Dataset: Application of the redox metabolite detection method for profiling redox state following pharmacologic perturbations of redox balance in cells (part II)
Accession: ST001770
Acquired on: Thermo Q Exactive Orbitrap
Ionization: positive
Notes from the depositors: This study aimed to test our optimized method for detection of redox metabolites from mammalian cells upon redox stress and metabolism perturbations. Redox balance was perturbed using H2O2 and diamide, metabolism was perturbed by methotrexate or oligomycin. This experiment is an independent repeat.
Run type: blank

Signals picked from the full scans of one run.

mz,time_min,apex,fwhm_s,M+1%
561.472,2.07,5.9e4,59,-
343.294,2.07,5.8e4,13,-
261.242,2.07,5.4e4,265,-
140.107,2.07,5.3e4,101,-
290.268,2.07,5.2e4,24,-
137.107,2.07,5.0e4,39,-
183.101,2.07,4.6e4,20,-
238.199,2.10,1.3e5,82,-
285.180,2.10,7.1e4,256,-
410.185,2.10,5.5e4,46,-
153.091,2.10,5.2e4,68,-
388.253,2.10,4.8e4,22,-
229.199,2.10,4.4e4,17,-
101.060,2.10,4.3e4,11,-
74.096,2.14,3.4e7,9,-
193.143,2.14,2.2e5,11,-
117.091,2.14,6.3e4,125,-
212.164,2.14,6.2e4,33,-
128.107,2.14,4.8e4,83,-
138.102,2.18,4.5e5,366,9
150.128,2.18,4.5e4,57,-
130.159,2.21,2.3e6,24,-
125.090,2.21,4.9e5,96,-
256.175,2.21,1.3e5,11,-
193.133,2.21,6.4e4,378,-
124.112,2.21,5.5e4,52,-
198.112,2.21,5.5e4,22,-
156.138,2.21,5.0e4,59,-
426.209,2.21,4.9e4,35,-
155.118,2.21,4.4e4,35,-
183.162,2.21,4.3e4,9,-
284.206,2.25,2.0e5,9,-
304.175,2.25,4.9e4,11,-
180.102,2.25,4.3e4,20,-
550.240,2.25,4.2e4,13,-
196.126,2.29,6.4e4,15,-
154.086,2.29,6.3e4,109,-
207.174,2.29,4.4e4,31,-
74.096,2.32,3.2e7,15,-
128.953,2.32,1.2e6,44,-
257.153,2.32,8.1e4,74,-
97.991,2.32,5.9e4,122,-
162.929,2.32,5.1e4,22,-
142.948,2.32,4.9e4,74,-
290.852,2.32,4.4e4,42,-
142.086,2.36,5.1e4,118,-
101.060,2.36,4.9e4,55,-
74.101,2.39,6.7e4,35,-
74.096,2.43,3.0e7,9,-
250.891,2.43,6.6e4,357,-
684.200,2.50,5.4e4,311,59
185.201,2.54,6.5e4,57,-
399.393,2.54,4.6e4,74,-
74.113,2.58,6.9e4,17,-
400.243,2.58,5.6e4,59,-
225.196,2.58,4.9e4,61,-
200.164,2.58,4.6e4,24,-
125.107,2.58,4.5e4,11,-
290.883,2.58,4.2e4,17,-
447.346,2.61,5.0e4,133,-
168.123,2.65,8.8e4,15,-
151.096,2.69,3.5e5,17,-
365.206,2.69,5.4e4,44,-
383.217,2.69,5.2e4,70,-
73.065,2.69,4.8e4,55,-
663.452,2.69,4.5e4,9,-
74.094,2.72,1.2e5,9,-
100.076,2.72,8.3e4,61,-
125.084,2.72,6.5e4,197,-
230.174,2.72,5.4e4,35,-
492.453,2.76,4.4e4,44,-
371.162,2.80,4.5e4,105,-
74.096,2.83,2.3e7,11,-
137.107,2.83,4.7e4,42,-
177.091,2.83,4.3e4,20,-
74.096,2.94,2.3e7,20,-
360.310,2.94,4.3e4,44,-
284.205,2.98,6.6e4,96,-
215.076,2.98,5.5e4,241,-
179.125,3.01,5.3e4,37,-
611.183,3.01,4.6e4,63,-
128.953,3.05,1.2e6,20,-
228.122,3.05,5.4e4,173,-
126.128,3.05,4.3e4,55,-
102.128,3.09,1.2e6,61,-
74.113,3.09,6.2e4,57,-
758.218,3.09,5.3e4,22,-
446.347,3.09,4.6e4,142,-
117.138,3.09,4.2e4,48,-
139.112,3.12,5.3e4,133,-
214.099,3.12,5.2e4,177,-
403.304,3.12,4.8e4,28,-
178.122,3.16,3.6e5,118,-
202.921,3.16,6.0e4,96,-
478.388,3.20,5.0e4,72,-
74.096,3.23,2.0e7,9,-
177.148,3.23,4.9e4,186,-
74.096,3.31,1.8e7,9,-
402.015,3.31,4.2e4,44,-
130.159,3.34,2.2e6,81,-
155.118,3.34,4.6e4,79,-
492.453,3.34,4.4e4,66,-
74.096,3.38,2.1e7,11,-
171.185,3.38,1.2e5,66,-
126.128,3.38,4.4e4,68,-
193.158,3.42,5.5e4,74,-
570.456,3.42,4.9e4,129,-
143.106,3.42,4.7e4,212,-
102.091,3.45,5.0e4,77,-
156.138,3.45,4.9e4,190,-
74.096,3.52,1.7e7,13,-
265.179,3.56,5.8e4,208,-
170.117,3.56,4.3e4,31,-
118.122,3.60,8.0e4,20,-
172.097,3.60,5.2e4,173,-
403.304,3.60,4.4e4,28,-
478.388,3.60,4.3e4,15,-
352.320,3.63,5.3e4,155,-
322.294,3.63,4.6e4,63,-
357.146,3.63,4.3e4,63,-
611.183,3.71,5.5e4,81,-
360.310,3.71,4.4e4,55,-
253.179,3.71,4.4e4,37,-
153.091,3.74,4.9e4,74,-
137.107,3.74,4.8e4,127,-
102.091,3.74,4.3e4,44,-
257.152,3.78,6.9e4,50,-
268.103,3.89,5.1e4,120,-
364.136,3.93,8.1e4,398,-
394.352,3.93,7.0e4,232,-
736.541,3.93,5.5e4,26,-
456.306,3.93,4.2e4,15,-
74.096,3.96,1.5e7,20,-
440.943,3.96,9.7e4,20,-
358.200,3.96,6.7e4,238,-
410.185,3.96,5.5e4,116,-
590.425,3.96,5.3e4,79,-
400.305,3.96,4.8e4,39,-
157.170,4.03,4.2e5,63,-
561.473,4.03,5.7e4,147,-
462.924,4.03,5.2e4,11,-
74.096,4.07,1.4e7,9,-
242.222,4.07,8.9e4,74,-
204.087,4.07,5.0e4,142,-
200.164,4.07,4.9e4,103,-
546.399,4.07,4.8e4,238,-
332.279,4.07,4.3e4,166,-
446.347,4.11,4.9e4,77,-
708.483,4.11,4.2e4,13,-
161.107,4.14,4.4e4,151,-
198.112,4.18,5.1e4,236,-
212.084,4.18,4.5e4,13,-
74.096,4.22,1.2e7,9,-
250.188,4.22,5.9e4,101,-
283.174,4.25,4.8e4,243,-
128.953,4.29,1.2e6,33,-
130.159,4.33,2.0e6,9,-
383.217,4.33,6.3e4,271,-
709.513,4.36,4.5e4,20,-
344.227,4.40,6.2e4,254,-
139.112,4.40,4.5e4,118,-
663.452,4.44,5.2e4,114,-
502.373,4.44,5.2e4,68,-
284.205,4.47,5.0e4,28,-
384.402,4.51,4.2e4,17,-
128.953,4.54,1.2e6,13,-
149.059,4.54,4.8e4,129,-
207.174,4.54,4.4e4,52,-
388.253,4.54,4.2e4,81,-
74.096,4.58,1.1e7,7,-
212.106,4.58,6.9e4,129,-
297.242,4.58,4.3e4,92,-
186.149,4.58,4.3e4,35,-
171.099,4.62,5.4e4,39,-
365.206,4.65,4.6e4,245,-
322.294,4.65,4.6e4,17,-
588.501,4.65,4.3e4,17,-
74.096,4.69,1.1e7,22,-
146.165,4.69,1.8e6,46,-
310.310,4.69,4.4e4,114,-
432.237,4.69,4.4e4,208,-
128.953,4.73,1.2e6,13,-
74.098,4.73,1.8e5,9,-
230.174,4.73,5.0e4,359,-
153.091,4.73,4.6e4,282,-
162.076,4.73,4.3e4,63,-
252.025,4.76,7.5e4,328,-
257.152,4.76,6.3e4,79,-
200.183,4.76,5.7e4,420,-
357.282,4.80,4.4e4,15,-
400.305,4.80,4.4e4,59,-
194.140,4.87,8.0e4,195,-
261.120,4.87,7.2e4,217,-
403.305,4.91,4.4e4,66,-
236.072,4.95,4.3e4,164,-
289.273,5.02,4.8e4,57,-
250.188,5.06,4.4e4,98,-
290.268,5.06,4.3e4,206,-
250.050,5.09,1.0e5,365,-
170.117,5.09,4.8e4,66,-
712.605,5.09,4.6e4,11,-
142.086,5.09,4.3e4,101,-
74.096,5.16,9.9e6,22,-
196.126,5.16,4.4e4,37,-
74.096,5.31,8.8e6,9,-
262.143,5.31,4.3e4,18,-
74.096,5.42,8.1e6,11,-
130.159,5.42,1.9e6,11,-
180.102,5.42,4.3e4,81,-
274.910,5.49,1.6e5,396,-
212.105,5.49,6.4e4,15,-
736.541,5.53,4.4e4,15,-
257.152,5.57,7.1e4,85,-
170.117,5.57,4.7e4,55,-
212.086,5.57,4.4e4,9,-
74.096,5.60,8.1e6,15,-
130.159,5.60,2.1e6,15,-
214.180,5.60,4.2e4,88,-
74.096,5.78,7.9e6,18,-
142.948,5.78,4.4e4,96,-
570.456,5.78,4.3e4,44,-
488.300,5.82,5.7e4,90,-
170.165,5.82,5.0e4,114,-
153.050,5.82,4.4e4,98,-
415.211,5.86,7.9e4,276,-
478.388,5.86,4.7e4,66,-
121.039,5.89,7.8e4,420,-
149.060,5.89,4.4e4,61,-
225.196,5.89,4.4e4,173,-
128.953,5.93,1.3e6,15,-
204.087,5.93,4.4e4,149,-
168.946,5.97,1.4e5,437,-
215.076,5.97,4.6e4,59,-
357.282,5.97,4.5e4,81,-
233.174,5.97,4.2e4,13,-
146.165,6.00,3.6e6,74,-
171.113,6.00,1.8e6,160,-
234.917,6.00,2.6e5,459,-
155.118,6.00,5.1e4,85,-
465.376,6.04,4.8e4,98,-
74.096,6.08,6.6e6,9,-
285.181,6.08,5.5e4,105,-
340.881,6.11,9.3e4,254,-
388.253,6.11,4.4e4,24,-
270.217,6.15,7.1e4,125,-
128.953,6.19,1.3e6,11,-
256.058,6.19,5.8e4,354,-
130.159,6.22,2.0e6,44,-
362.022,6.22,9.6e4,337,-
171.099,6.22,5.4e4,160,-
399.346,6.22,5.4e4,507,-
296.051,6.37,1.1e5,398,-
197.153,6.37,4.3e4,15,-
402.015,6.40,5.0e4,125,-
287.221,6.40,4.3e4,81,-
502.373,6.40,4.2e4,48,-
128.953,6.48,1.2e6,9,-
308.885,6.48,5.0e4,53,-
212.105,6.51,6.8e4,9,-
170.117,6.55,4.2e4,127,-
74.096,6.59,6.1e6,15,-
128.953,6.59,1.2e6,13,-
86.060,6.59,7.4e4,300,-
141.091,6.59,4.6e4,455,-
74.098,6.62,6.7e4,7,-
261.242,6.62,5.1e4,171,-
357.282,6.62,4.9e4,33,-
278.202,6.62,4.2e4,138,-
177.148,6.66,4.5e4,81,-
212.084,6.70,6.1e4,114,-
74.096,6.73,5.9e6,9,-
663.452,6.73,4.6e4,61,-
297.241,6.77,4.2e4,63,-
212.105,6.81,5.8e4,9,-
153.127,6.81,4.6e4,77,-
116.070,6.81,4.3e4,57,-
143.106,6.84,4.7e4,53,-
253.179,6.95,4.5e4,81,-
74.096,6.99,5.8e6,13,-
115.123,6.99,2.7e5,70,-
212.105,6.99,8.5e4,11,-
212.164,6.99,5.2e4,147,-
142.086,6.99,4.7e4,129,-
268.103,6.99,4.4e4,138,-
172.097,7.02,5.8e4,293,-
310.310,7.02,5.1e4,112,-
287.221,7.02,4.5e4,68,-
124.041,7.10,4.6e4,11,-
212.084,7.13,5.6e4,53,-
374.856,7.13,4.3e4,33,-
74.096,7.17,4.8e6,9,-
212.105,7.17,6.8e4,11,-
250.188,7.17,4.6e4,53,-
124.041,7.21,4.5e4,17,-
128.953,7.24,1.2e6,11,-
526.430,7.24,4.8e4,109,-
312.227,7.32,4.6e4,20,-
403.304,7.32,4.4e4,118,-
146.159,7.35,4.6e4,9,-
214.180,7.35,4.3e4,81,-
459.415,7.35,4.2e4,15,-
265.179,7.39,5.0e4,273,-
324.216,7.39,4.7e4,94,-
158.081,7.39,4.2e4,63,-
358.879,7.61,5.5e4,190,-
74.096,7.64,5.1e6,9,-
118.086,7.64,2.6e6,20,-
212.105,7.64,7.5e4,26,-
154.134,7.64,7.4e4,103,-
186.160,7.64,7.1e4,79,-
198.112,7.68,4.4e4,46,-
274.056,7.75,7.4e4,284,-
286.211,7.75,4.3e4,52,-
398.872,7.75,4.2e4,66,-
139.050,7.79,1.2e5,352,-
263.146,7.79,4.6e4,101,-
356.005,7.79,4.5e4,85,-
197.153,7.79,4.3e4,90,-
153.050,7.83,4.5e4,205,-
74.096,7.86,4.9e6,15,-
118.086,7.86,3.1e6,138,-
130.159,7.86,2.2e6,112,-
171.112,7.86,1.8e6,35,-
129.138,7.86,1.2e6,92,-
214.099,7.86,8.9e4,203,-
212.105,7.86,8.4e4,11,-
384.402,7.86,7.6e4,175,-
89.107,7.86,5.7e4,453,-
492.404,7.86,5.0e4,39,-
367.295,7.86,4.8e4,20,-
141.138,7.86,4.4e4,42,-
244.117,7.90,5.6e4,149,-
290.034,7.94,4.7e4,155,-
225.196,7.94,4.7e4,133,-
207.174,7.94,4.3e4,50,-
74.096,7.97,4.0e6,13,-
128.953,7.97,1.1e6,17,-
358.294,7.97,5.1e4,33,-
212.105,8.05,7.0e4,13,-
291.639,8.05,5.3e4,22,-
374.856,8.12,4.5e4,72,-
383.399,8.19,2.3e5,514,-
257.153,8.19,7.8e4,105,-
212.085,8.19,6.4e4,50,-
101.107,8.23,6.4e4,131,-
146.159,8.23,5.2e4,26,-
380.020,8.23,4.9e4,136,-
96.957,8.23,4.5e4,61,-
289.248,8.23,4.4e4,52,-
275.090,8.26,7.0e4,232,-
213.094,8.26,5.1e4,256,-
74.096,8.30,4.1e6,17,-
146.171,8.30,6.3e4,9,-
98.984,8.30,4.6e4,131,-
168.147,8.34,8.3e4,251,-
124.042,8.34,6.7e4,7,-
146.159,8.37,6.3e4,35,-
252.143,8.37,4.4e4,28,-
89.060,8.41,4.2e4,39,-
74.096,8.45,3.2e6,11,-
684.200,8.45,4.5e4,74,-
183.160,8.48,6.3e4,114,-
146.172,8.48,5.3e4,9,-
394.352,8.48,4.4e4,9,-
372.100,8.52,7.2e4,304,-
373.097,8.56,4.8e4,149,-
130.159,8.59,1.5e6,20,-
119.085,8.59,1.1e5,81,-
292.907,8.59,9.8e4,361,-
212.084,8.59,6.7e4,37,-
171.099,8.59,4.9e4,136,-
74.096,8.63,3.9e6,15,-
374.856,8.63,4.5e4,11,-
146.160,8.66,6.0e4,13,-
232.979,8.70,8.1e4,122,-
146.171,8.70,5.5e4,22,-
124.087,8.74,1.2e6,15,-
212.105,8.74,7.0e4,9,-
258.109,8.74,5.1e4,9,-
177.054,8.74,4.9e4,133,-
132.077,8.77,6.9e4,11,-
257.152,8.77,5.2e4,22,-
98.984,8.81,4.6e4,103,-
106.086,8.85,4.5e4,151,-
124.041,8.88,7.9e4,42,-
130.159,8.99,1.3e6,22,-
124.087,8.99,1.2e6,57,-
74.096,9.03,4.1e6,11,-
146.159,9.03,6.8e4,13,-
324.216,9.03,4.3e4,28,-
131.118,9.14,7.1e4,120,-
257.153,9.14,5.3e4,20,-
212.084,9.21,5.0e4,26,-
74.096,9.28,3.6e6,15,-
146.171,9.28,7.0e4,13,-
212.105,9.28,5.0e4,9,-
210.997,9.32,1.5e5,140,-
146.159,9.32,7.0e4,31,-
582.271,9.32,4.6e4,50,-
113.115,9.32,4.5e4,101,-
